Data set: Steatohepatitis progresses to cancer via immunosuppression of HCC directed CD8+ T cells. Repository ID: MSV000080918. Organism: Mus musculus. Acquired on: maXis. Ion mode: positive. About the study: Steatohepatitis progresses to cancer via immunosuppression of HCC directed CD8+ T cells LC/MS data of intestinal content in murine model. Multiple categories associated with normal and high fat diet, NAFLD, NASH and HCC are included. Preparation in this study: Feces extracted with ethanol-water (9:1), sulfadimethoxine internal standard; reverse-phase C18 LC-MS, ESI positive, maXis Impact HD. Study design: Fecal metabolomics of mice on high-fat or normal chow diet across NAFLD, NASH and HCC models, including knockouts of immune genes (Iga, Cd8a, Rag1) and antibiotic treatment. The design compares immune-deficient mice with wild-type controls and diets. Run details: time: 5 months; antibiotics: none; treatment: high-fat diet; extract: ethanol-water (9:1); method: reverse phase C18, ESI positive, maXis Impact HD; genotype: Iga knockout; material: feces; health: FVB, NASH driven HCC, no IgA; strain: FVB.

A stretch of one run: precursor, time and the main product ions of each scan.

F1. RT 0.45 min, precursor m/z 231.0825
strong (>30%): 86.0973 132.1013 231.0819
medium (5-30%): 114.0424 127.0396 130.0827 146.9727 165.0657 172.0029 184.1045 187.9335 190.9628 209.0103 214.0733

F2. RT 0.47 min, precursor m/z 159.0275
strong (>30%): 159.0262
medium (5-30%): 86.0945 98.9769 99.0447 113.9573 115.9807 116.9791 141.9519 142.9566 153.0108

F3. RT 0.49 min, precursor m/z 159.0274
strong (>30%): 159.0245
medium (5-30%): 86.0941 97.9685 98.9736 102.0565 106.9952 130.0879 132.0837 147.1134 148.9899

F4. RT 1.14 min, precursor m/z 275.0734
strong (>30%): 159.0248
medium (5-30%): 98.0577 110.0753 115.9593 116.0677 158.9987 182.0741 182.9519 185.1233 216.1248 218.0742 220.0510 229.0761 273.1011

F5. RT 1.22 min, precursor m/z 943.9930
strong (>30%): 943.9843
medium (5-30%): 95.0254 137.0457 283.0881 333.1153 344.0396 454.5425 628.9883 641.6831 661.2038 699.6700 702.5408 738.4532 806.6082

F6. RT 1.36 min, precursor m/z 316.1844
strong (>30%): 173.1240 217.1184 299.1590 316.1858
medium (5-30%): 148.0580 152.0538 163.1158 168.0357 269.1021 272.1646 276.0569 292.0392 299.6800 314.3074

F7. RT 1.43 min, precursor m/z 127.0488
strong (>30%): 127.0472
medium (5-30%): 84.0417 84.9602 102.9696 110.0269 118.9669

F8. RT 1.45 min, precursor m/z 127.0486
strong (>30%): 127.0492
medium (5-30%): 84.9617 97.9926 109.0320 110.0242

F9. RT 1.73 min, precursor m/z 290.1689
strong (>30%): 84.0836 86.0980 110.0696 129.1028 130.0859 132.1032 136.0751 205.0942 288.1821
medium (5-30%): 104.0566 118.0826 159.0761 161.0883 195.0720

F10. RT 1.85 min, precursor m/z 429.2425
strong (>30%): 429.2440
medium (5-30%): 197.0895 211.1046 225.0847 316.1584 427.2204
weak (<5%): 86.0980 152.0821 183.1102 211.1414 217.1174 239.1126 273.1452 370.1988

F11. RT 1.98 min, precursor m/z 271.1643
strong (>30%): 271.1619
medium (5-30%): 84.0797 86.0946 95.0515 120.0791 133.0306 136.0760 147.0470 171.1113 175.0752 179.1492 182.0840 245.1104 269.1404

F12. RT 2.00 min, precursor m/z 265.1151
strong (>30%): 120.0803 166.0465 265.1144
medium (5-30%): 86.0958 121.0826 153.1110 254.1320 259.0397 263.1426
weak (<5%): 116.0692 124.0773 195.0933 232.1474 235.0716

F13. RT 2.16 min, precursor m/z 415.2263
strong (>30%): 415.2272
medium (5-30%): 86.0970 116.0705 143.1154 179.0809 197.0914 267.1043 300.1466 413.1738 413.2085 413.2464
weak (<5%): 256.1324 258.1609 398.2011

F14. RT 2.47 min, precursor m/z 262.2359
strong (>30%): 262.2362
weak (<5%): 86.0951 120.0752 123.0427 137.0784 157.0840 182.0783 186.0790 203.0887 212.1076 215.1192 229.1398 240.0897 243.0966

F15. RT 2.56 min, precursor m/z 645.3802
strong (>30%): 254.1478 272.1604 645.3824
medium (5-30%): 86.0966 120.0820 171.1125 187.1443 261.1432 284.1450 362.2042 367.2371 385.2459 642.3742 643.3469

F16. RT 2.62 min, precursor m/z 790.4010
strong (>30%): 231.1340 299.1213 790.3973
medium (5-30%): 156.0588 201.1322 213.1206 215.1366 281.1120 317.1393 397.2374 447.2206 458.2282 511.3324 616.2523

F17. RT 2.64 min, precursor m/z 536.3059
strong (>30%): 213.1220
medium (5-30%): 107.0835 116.0698 120.0785 183.1128 211.1072 214.1230 215.1386 309.1312 324.1904 533.2774 534.2714 534.2935 534.7629

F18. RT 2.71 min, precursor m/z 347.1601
strong (>30%): 86.0990 120.0810 283.1672 311.1963 329.2105 345.1864 347.1564
medium (5-30%): 213.1490 223.0992 253.1908 289.2202 294.1050 312.1984 345.1395

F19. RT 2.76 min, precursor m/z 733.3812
strong (>30%): 231.1328 376.1820
medium (5-30%): 184.0704 229.1516 232.1359 243.1230 279.1277 280.1247 281.1142 299.1158 377.1833 382.1772 397.2456 730.4169

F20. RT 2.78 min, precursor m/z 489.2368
strong (>30%): 86.0962 116.0735 130.0502 147.0445 209.0894 215.1384 229.1073 263.1413 340.1251 357.1720 425.2223 453.2179 471.2298 487.2917

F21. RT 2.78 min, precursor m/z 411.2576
strong (>30%): 213.1224 409.2436 409.7559
medium (5-30%): 86.0980 116.0724 120.0794 136.0752 152.0807 156.0749 201.1053 214.1299 228.1343 292.1685 411.2593

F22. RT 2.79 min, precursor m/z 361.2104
strong (>30%): 116.0720 183.0880 197.1251 361.2067
medium (5-30%): 86.0991 110.0725 213.1211 217.1340 229.1496 235.1122 251.1478 332.1332 359.1682 359.2086

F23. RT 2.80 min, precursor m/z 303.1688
strong (>30%): 124.0773 136.0779 180.1013
medium (5-30%): 86.0987 120.0776 145.0993 164.0678 167.1020 213.1448 215.1397 219.1368 223.1306 241.1536 283.1495

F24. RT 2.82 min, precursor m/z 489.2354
strong (>30%): 86.0967 181.0941 199.1057 217.1282 263.1443 425.2192 471.2253 487.2451 489.2294
medium (5-30%): 120.0789 136.0742 145.0600 209.0862 213.1180

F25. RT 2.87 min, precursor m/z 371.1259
strong (>30%): 166.0851 291.1673
medium (5-30%): 140.0705 141.0744 148.0745 167.0882 228.0325 273.1556 292.1731 369.1877 371.1245
weak (<5%): 149.0765 200.0343 254.1570

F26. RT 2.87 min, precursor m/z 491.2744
strong (>30%): 145.0609 491.2765
medium (5-30%): 86.0967 116.0723 120.0813 136.0758 143.1135 146.0631 159.0922 165.1267 171.1151 229.1583 263.1346 489.2561

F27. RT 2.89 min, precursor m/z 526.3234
strong (>30%): 526.3237
medium (5-30%): 116.0709 169.1326 183.1483 197.1270 198.1295 211.1459 215.1343 217.1163 229.1529 298.1866 312.1891 367.2346 411.2577

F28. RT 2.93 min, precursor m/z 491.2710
strong (>30%): 145.0596 263.1369
medium (5-30%): 116.0698 120.0810 136.0750 185.0925 213.0836 217.1322 264.1389 293.2086 329.2106 374.1657 474.2592 489.2567

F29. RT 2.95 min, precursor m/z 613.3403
strong (>30%): 319.1597 613.3383
medium (5-30%): 120.0814 166.0859 213.1217 222.1089 242.1463 291.1674 307.1580 611.3506 611.4060
weak (<5%): 154.1231 245.1808 320.1623

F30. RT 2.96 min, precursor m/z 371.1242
strong (>30%): 166.0849 291.1690
medium (5-30%): 126.0896 148.0748 167.0860 228.0255 255.1673 256.1662 273.1547 274.1675 292.1717 371.1242
weak (<5%): 116.0693 200.0349
